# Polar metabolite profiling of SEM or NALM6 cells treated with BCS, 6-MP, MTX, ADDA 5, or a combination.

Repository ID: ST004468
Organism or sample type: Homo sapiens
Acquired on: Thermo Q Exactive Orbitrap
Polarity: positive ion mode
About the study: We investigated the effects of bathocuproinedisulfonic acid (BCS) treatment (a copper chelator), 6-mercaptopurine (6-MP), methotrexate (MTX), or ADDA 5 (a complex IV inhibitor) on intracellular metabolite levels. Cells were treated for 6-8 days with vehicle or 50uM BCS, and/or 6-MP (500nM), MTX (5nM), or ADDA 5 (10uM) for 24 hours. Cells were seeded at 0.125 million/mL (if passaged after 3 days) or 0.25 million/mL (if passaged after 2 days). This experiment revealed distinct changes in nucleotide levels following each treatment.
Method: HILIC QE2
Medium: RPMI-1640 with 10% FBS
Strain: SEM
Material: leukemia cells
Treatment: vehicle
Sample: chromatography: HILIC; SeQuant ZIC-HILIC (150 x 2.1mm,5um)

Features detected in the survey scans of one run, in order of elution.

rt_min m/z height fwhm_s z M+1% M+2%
10.18 175.071 1.9e5 42 - - -
10.18 229.082 1.7e5 32 - - -
10.18 306.263 1.4e5 28 - - -
10.18 96.081 1.2e5 26 - - -
10.21 773.151 7.2e5 10 1 38 -
10.21 72.044 6.9e5 13 - - -
10.21 305.097 6.7e5 32 - - -
10.21 302.086 4.8e5 15 - - -
10.21 259.092 4.1e5 20 - - -
10.21 212.055 2.2e5 37 - - -
10.21 191.164 2.2e5 34 - - -
10.21 422.035 1.9e5 9 - - -
10.21 642.032 1.6e5 7 - - -
10.21 484.129 1.6e5 13 - - -
10.21 210.197 1.6e5 20 - - -
10.21 481.052 1.5e5 10 - - -
10.21 338.061 1.4e5 9 - - -
10.23 138.055 1.4e6 16 1 11 -
10.23 265.103 6.3e5 48 - - -
10.23 74.024 4.8e5 19 - - -
10.23 405.009 4.4e5 13 - - -
10.23 391.134 3.9e5 35 - - -
10.23 310.112 3.7e5 37 - - -
10.23 228.050 2.7e5 41 - - -
10.23 272.076 1.8e5 34 - - -
10.23 391.097 1.8e5 25 - - -
10.23 241.082 1.6e5 59 - - -
10.26 177.087 1.3e6 25 - - -
10.26 167.068 1.0e6 16 - - -
10.26 276.118 8.2e5 18 - - -
10.26 320.061 7.1e5 82 - - -
10.26 341.097 5.1e5 15 - - -
10.26 235.056 3.5e5 25 - - -
10.26 385.069 3.4e5 18 - - -
10.26 426.991 3.2e5 18 - - -
10.26 103.039 2.6e5 20 - - -
10.26 347.108 2.5e5 25 - - -
10.26 335.058 1.9e5 16 - - -
10.26 223.092 1.6e5 59 - - -
10.28 630.070 9.9e5 13 1 21 -
10.28 429.059 7.1e5 20 - - -
10.28 431.092 5.8e5 18 - - -
10.28 233.077 4.7e5 23 - - -
10.28 447.070 3.0e5 19 - - -
10.28 652.052 3.0e5 15 - - -
10.28 384.093 2.5e5 16 - - -
10.28 231.061 2.2e5 26 - - -
10.28 324.059 1.9e5 10 - - -
10.28 74.060 1.6e5 112 - - -
10.28 150.027 1.5e5 527 - - -
10.28 420.318 1.3e5 34 - - -
10.31 166.077 1.2e6 22 - - -
10.31 88.076 9.8e5 653 - - -
10.31 192.087 3.8e5 26 - - -
10.31 218.066 3.6e5 28 - - -
10.31 323.108 3.6e5 20 - - -
10.31 419.093 2.5e5 34 - - -
10.31 335.108 2.5e5 25 - - -
10.31 495.109 2.5e5 6 - - -
10.31 159.113 2.4e5 22 - - -
10.31 256.030 2.3e5 18 - - -
10.31 143.045 2.3e5 31 - - -
10.31 251.087 2.1e5 12 - - -
10.31 148.066 1.7e5 16 - - -
10.33 224.076 1.1e6 28 - - -
10.33 415.080 1.0e6 32 1 28 -
10.33 303.082 9.3e5 31 - - -
10.33 258.060 6.5e5 20 - - -
10.33 356.129 5.6e5 15 - - -
10.33 449.104 4.6e5 20 - - -
10.33 254.087 3.9e5 16 - - -
10.33 360.113 3.9e5 13 - - -
10.33 242.066 3.8e5 32 - - -
10.33 463.119 3.6e5 18 - - -
10.33 197.045 3.4e5 23 - - -
10.33 487.140 2.6e5 18 - - -
10.33 202.071 2.4e5 51 - - -
10.33 166.051 2.3e5 34 - - -
10.33 176.055 2.2e5 28 - - -
10.33 144.029 2.1e5 28 - - -
10.33 410.073 2.1e5 10 - - -
10.33 452.122 2.0e5 19 - - -
10.33 222.097 1.8e5 35 - - -
10.33 194.066 1.8e5 34 - - -
10.33 299.087 1.7e5 19 - - -
10.33 178.123 1.6e5 90 - - -
10.33 533.146 1.5e5 13 - - -
10.33 181.061 1.4e5 60 - - -
10.33 434.092 1.4e5 7 - - -
10.33 254.066 1.3e5 10 - - -
10.35 266.087 1.3e6 43 - - -
10.35 239.066 9.2e5 22 - - -
10.35 173.056 7.1e5 19 - - -
10.35 248.076 5.0e5 32 - - -
10.35 132.029 4.1e5 16 - - -
10.35 295.113 3.9e5 37 - - -
10.35 309.092 3.7e5 22 - - -
10.35 259.056 3.7e5 12 - - -
10.35 129.018 3.7e5 16 - - -
10.35 386.119 3.6e5 13 - - -
10.35 365.118 3.4e5 32 - - -
10.35 213.087 3.2e5 77 - - -
10.35 175.024 3.0e5 12 - - -
10.35 287.087 3.0e5 26 - - -
10.35 209.077 3.0e5 20 - - -
10.35 126.019 2.9e5 18 - - -
10.35 348.070 2.7e5 20 - - -
10.35 217.082 2.6e5 31 - - -
10.35 188.055 2.5e5 31 - - -
10.35 426.123 2.5e5 32 - - -
10.35 113.023 2.3e5 25 - - -
10.35 384.076 2.1e5 16 - - -
10.35 393.113 2.1e5 26 - - -
10.35 375.102 1.9e5 7 - - -
10.35 350.107 1.9e5 29 - - -
10.35 197.056 1.9e5 29 - - -
10.35 403.097 1.8e5 79 - - -
10.35 326.107 1.8e5 12 - - -
10.35 644.101 1.7e5 18 - - -
10.35 338.341 1.6e5 26 - - -
10.35 325.076 1.4e5 7 - - -
10.35 392.118 1.3e5 9 - - -
10.38 377.082 1.2e6 25 1 19 -
10.38 276.071 1.1e6 26 - - -
10.38 324.092 1.1e6 25 - - -
10.38 304.066 1.0e6 23 - - -
10.38 351.103 9.7e5 26 1 21 -
10.38 338.119 9.1e5 16 - - -
10.38 128.034 7.9e5 23 - - -
10.38 365.068 7.5e5 18 - - -
10.38 260.076 6.9e5 42 - - -
10.38 264.071 6.7e5 41 - - -
10.38 112.039 6.2e5 26 - - -
10.38 131.034 6.1e5 22 - - -
10.38 402.087 6.0e5 13 - - -
10.38 301.066 5.6e5 18 - - -
10.38 407.042 5.4e5 12 - - -
10.38 228.071 5.3e5 10 - - -
10.38 428.083 5.2e5 13 - - -
10.38 215.016 5.2e5 10 - - -
10.38 234.060 5.2e5 19 - - -
10.38 157.013 4.8e5 15 - - -
10.38 235.092 4.1e5 18 - - -
10.38 274.055 4.0e5 18 - - -
10.38 376.098 4.0e5 13 - - -
10.38 433.039 3.4e5 12 - - -
10.38 185.056 3.3e5 20 - - -
10.38 757.086 3.3e5 15 - - -
10.38 178.071 3.3e5 31 - - -
10.38 195.076 3.3e5 19 - - -
10.38 214.035 3.1e5 10 - - -
10.38 358.097 3.1e5 26 - - -
10.38 446.093 3.1e5 10 - - -
10.38 215.055 3.0e5 22 - - -
10.38 279.090 2.7e5 21 - - -
10.38 142.050 2.3e5 42 - - -
10.38 289.055 2.2e5 34 - - -
10.38 225.072 2.2e5 22 - - -
10.38 100.039 2.2e5 22 - - -
10.38 323.060 2.1e5 25 - - -
10.38 406.097 2.1e5 44 - - -
10.38 249.071 2.0e5 18 - - -
10.38 226.034 1.9e5 26 - - -
10.38 232.042 1.8e5 34 - - -
10.38 150.055 1.8e5 48 - - -
10.38 317.097 1.8e5 32 - - -
10.38 211.045 1.7e5 7 - - -
10.38 307.065 1.6e5 26 - - -
10.38 275.075 1.5e5 26 - - -
10.38 369.113 1.5e5 6 - - -
10.38 415.097 1.5e5 19 - - -
10.38 380.081 1.2e5 12 - - -
10.40 257.076 1.5e6 41 1 12 -
10.40 213.048 1.3e6 12 - - -
10.40 351.043 1.1e6 12 - - -
10.40 451.119 9.7e5 18 - - -
10.40 156.029 7.5e5 18 - - -
10.40 354.102 6.2e5 35 - - -
10.40 155.045 3.9e5 19 - - -
10.40 433.108 3.3e5 18 - - -
10.40 314.050 2.9e5 28 - - -
10.40 379.097 2.5e5 28 - - -
10.40 364.087 2.4e5 23 - - -
10.40 406.037 2.3e5 19 - - -
10.40 451.049 2.3e5 7 - - -
10.40 425.053 2.3e5 9 - - -
10.40 267.061 2.2e5 9 - - -
10.40 127.050 2.2e5 48 - - -
10.40 187.071 2.1e5 15 - - -
10.40 377.118 2.0e5 32 - - -
10.40 396.113 2.0e5 25 - - -
10.40 387.103 1.8e5 38 - - -
10.40 469.130 1.7e5 28 - - -
10.40 166.016 1.6e5 13 - - -
10.40 118.050 1.4e5 7 - - -
10.40 194.085 1.3e5 10 - - -
10.43 368.082 1.2e6 22 1 12 -
10.43 164.055 9.7e5 15 - - -
10.43 367.097 7.2e5 63 - - -
10.43 285.071 6.9e5 13 - - -
10.43 308.097 6.8e5 38 - - -
10.43 146.045 6.6e5 18 - - -
10.43 363.054 6.3e5 21 - - -
10.43 203.066 6.2e5 28 - - -
10.43 290.086 5.4e5 16 - - -
10.43 307.077 5.3e5 18 - - -
10.43 215.066 3.9e5 22 - - -
10.43 286.055 3.7e5 22 - - -
10.43 177.066 3.1e5 13 - - -
10.43 405.113 3.0e5 35 - - -
10.43 290.050 2.9e5 19 - - -
10.43 200.056 2.5e5 21 - - -
10.43 452.103 2.5e5 18 - - -
10.43 435.124 2.1e5 30 - - -
10.43 240.050 2.0e5 23 - - -
10.43 349.135 1.9e5 16 - - -
10.43 284.097 1.9e5 22 - - -
10.43 311.050 1.8e5 22 - - -
10.43 110.071 1.7e5 33 - - -
10.43 139.050 1.7e5 130 - - -
10.43 137.071 1.7e5 77 - - -
10.43 360.092 1.6e5 47 - - -
10.43 290.098 1.6e5 40 - - -
10.43 306.263 1.6e5 487 - - -
10.43 343.076 1.5e5 43 - - -
10.43 320.098 1.4e5 16 - - -
10.43 531.157 1.2e5 34 - - -
10.45 344.058 5.9e5 19 - - -
10.45 415.119 5.1e5 19 - - -
10.45 236.124 4.3e5 18 - - -
10.45 305.050 3.8e5 23 - - -
10.45 154.050 3.6e5 21 - - -
10.45 182.045 2.9e5 22 - - -
10.45 277.066 2.8e5 16 - - -
10.45 216.050 2.4e5 23 - - -
10.45 345.042 2.4e5 24 - - -
10.45 496.093 2.2e5 15 - - -
10.45 245.065 2.2e5 53 - - -
10.45 310.124 2.1e5 12 - - -
10.45 373.087 1.9e5 20 - - -
10.45 255.061 1.8e5 15 - - -
10.45 141.041 1.8e5 10 - - -
10.45 186.062 1.7e5 12 - - -
10.45 90.055 1.7e5 57 - - -
10.45 481.130 1.6e5 56 - - -
10.45 397.108 1.5e5 21 - - -
10.45 525.120 1.5e5 6 - - -
10.45 302.050 1.4e5 80 - - -
10.45 305.069 1.4e5 13 - - -
10.45 224.055 1.3e5 29 - - -
10.45 234.108 1.3e5 10 - - -
10.45 270.060 1.3e5 24 - - -
10.48 296.097 1.5e6 25 1 10 -
10.48 208.045 1.2e6 22 - - -
10.48 206.066 1.1e6 15 - - -
10.48 248.124 7.7e5 25 - - -
10.48 350.119 4.6e5 16 - - -
10.48 247.056 4.5e5 19 - - -
10.48 140.034 3.5e5 23 - - -
10.48 335.097 2.9e5 32 - - -
10.48 169.013 2.7e5 12 - - -
10.48 449.090 2.7e5 13 - - -
10.48 408.113 2.5e5 66 - - -
10.48 378.102 2.3e5 65 - - -
10.48 423.124 2.1e5 82 - - -
10.48 153.066 2.1e5 50 - - -
10.48 409.108 2.0e5 19 - - -
10.48 607.101 2.0e5 12 - - -
10.48 167.154 1.9e5 264 - - -
10.48 491.089 1.7e5 41 - - -
10.48 560.135 1.6e5 21 - - -
10.48 170.045 1.6e5 21 - - -
10.48 663.453 1.5e5 31 - - -
10.48 287.039 1.4e5 18 - - -
10.48 388.086 1.3e5 86 - - -
10.50 168.029 1.2e6 13 - - -
10.50 226.056 1.0e6 10 - - -
10.50 158.045 8.1e5 15 - - -
10.50 221.077 7.3e5 43 - - -
10.50 273.071 7.3e5 16 - - -
10.50 141.018 4.0e5 13 - - -
10.50 394.108 1.9e5 9 - - -
10.50 317.061 1.8e5 15 - - -
10.50 193.082 1.8e5 12 - - -
10.50 345.092 1.4e5 56 - - -
10.50 383.092 1.2e5 19 - - -
10.52 186.040 4.9e5 13 - - -
10.52 262.103 3.0e5 25 - - -
10.52 187.021 2.1e5 12 - - -
10.52 210.040 1.9e5 12 - - -
10.52 167.034 1.7e5 58 - - -
10.52 300.070 1.3e5 27 - - -
10.52 414.077 1.3e5 15 - - -
10.55 171.040 2.9e5 26 - - -
10.55 571.125 2.5e5 13 - - -
10.55 218.077 2.2e5 10 - - -
10.55 246.985 1.9e5 15 - - -
10.55 198.185 1.3e5 61 - - -
10.57 337.087 1.6e6 46 1 11 -
10.57 139.123 1.3e6 412 - - -
10.57 288.071 5.7e5 16 - - -
10.57 439.020 3.8e5 10 - - -
10.57 353.107 2.9e5 34 - - -
10.57 381.113 1.7e5 18 - - -
10.60 359.070 3.9e5 27 - - -
10.60 246.060 3.1e5 34 - - -
10.60 395.092 2.1e5 28 - - -
10.60 392.081 1.6e5 16 - - -
10.60 183.040 1.5e5 19 - - -
10.60 154.098 1.2e5 24 - - -
10.62 371.129 1.3e6 30 1 12 -
10.62 375.089 3.5e5 37 - - -
10.62 201.051 3.0e5 15 - - -
10.62 209.003 2.9e5 18 - - -
10.62 245.113 2.7e5 15 - - -
10.62 232.140 1.4e5 16 - - -
10.65 345.055 1.7e5 21 - - -
10.65 194.118 1.3e5 371 - - -
10.65 368.100 1.2e5 28 - - -
10.67 335.073 5.0e5 12 - - -
10.67 347.059 3.7e5 18 - - -
10.67 332.108 3.3e5 15 - - -
10.67 390.102 2.9e5 30 - - -
10.67 433.095 1.4e5 27 - - -
10.67 248.087 1.3e5 15 - - -
10.67 301.053 1.2e5 16 - - -
10.70 475.095 2.1e5 32 - - -
10.70 290.145 1.6e5 10 - - -
10.70 357.055 1.4e5 10 - - -
10.70 431.080 1.2e5 21 - - -
10.75 95.060 8.0e5 46 - - -
10.75 280.066 4.2e5 18 - - -
10.75 626.118 2.9e5 16 - - -
10.75 342.043 2.7e5 28 - - -
10.75 146.165 1.7e5 38 - - -
10.75 467.114 1.6e5 25 - - -
10.75 112.087 1.4e5 49 - - -
10.75 220.093 1.2e5 24 - - -
10.77 262.050 1.4e6 22 - - -
10.77 339.103 1.2e6 49 1 12 -
10.77 598.000 1.1e6 24 1 26 15
10.77 230.027 8.1e5 34 - - -
10.77 295.077 6.3e5 10 - - -
10.77 223.075 3.1e5 12 - - -
10.77 184.067 2.9e5 19 - - -
10.77 394.097 2.2e5 16 - - -
10.77 517.130 2.1e5 40 - - -
10.77 602.956 1.4e5 21 - - -
10.77 317.048 1.4e5 18 - - -
10.80 306.081 4.9e5 56 - - -
10.80 203.052 2.1e5 9 - - -
10.80 326.107 1.3e5 18 - - -
10.82 319.077 1.0e6 18 1 13 -
10.82 289.066 3.4e5 16 - - -
10.82 385.027 2.7e5 12 - - -
10.82 325.064 2.3e5 13 - - -
10.82 391.035 1.3e5 10 - - -
10.85 329.061 1.2e6 18 - - -
10.85 360.054 3.5e5 22 - - -
10.85 279.082 1.7e5 37 - - -
10.85 311.050 1.6e5 15 - - -
10.85 250.056 1.5e5 10 - - -
10.85 358.124 1.3e5 33 - - -
10.87 430.108 4.0e5 22 - - -
10.87 277.055 1.4e5 15 - - -
10.87 376.134 1.3e5 40 - - -
10.90 161.056 1.4e5 18 - - -
10.90 299.037 1.3e5 10 - - -
10.92 362.069 8.5e5 10 - - -
10.92 346.076 2.3e5 46 - - -
10.92 378.085 1.3e5 16 - - -
10.95 484.129 7.6e5 18 1 19 -
10.95 467.101 2.6e5 16 - - -
10.95 363.103 1.9e5 24 - - -
10.95 243.061 1.9e5 65 - - -
10.95 460.203 1.4e5 95 - - -
10.95 124.087 1.2e5 131 - - -
10.95 512.161 1.2e5 9 - - -
10.97 385.087 1.9e5 19 - - -
10.97 385.038 1.8e5 16 - - -
10.99 261.071 1.4e6 16 1 10 -
10.99 136.062 8.2e5 62 - - -
10.99 389.080 6.7e5 16 - - -
10.99 273.037 1.9e5 16 - - -
11.02 318.093 5.1e5 18 - - -
11.02 318.081 4.2e5 19 - - -
11.02 274.055 4.2e5 25 - - -
11.02 140.126 1.3e5 91 - - -
11.02 295.056 1.2e5 13 - - -
11.02 97.027 1.2e5 13 - - -
11.04 348.056 9.0e5 15 1 15 -
11.04 236.076 6.5e5 22 - - -
11.04 448.120 6.1e5 30 - - -
11.04 437.091 3.7e5 40 - - -
11.04 376.098 2.7e5 18 - - -
11.04 292.066 2.4e5 101 - - -
11.04 288.082 2.0e5 15 - - -
11.04 411.124 1.4e5 18 - - -
11.07 304.066 1.3e6 19 1 12 -
11.07 349.087 1.2e6 18 1 12 -
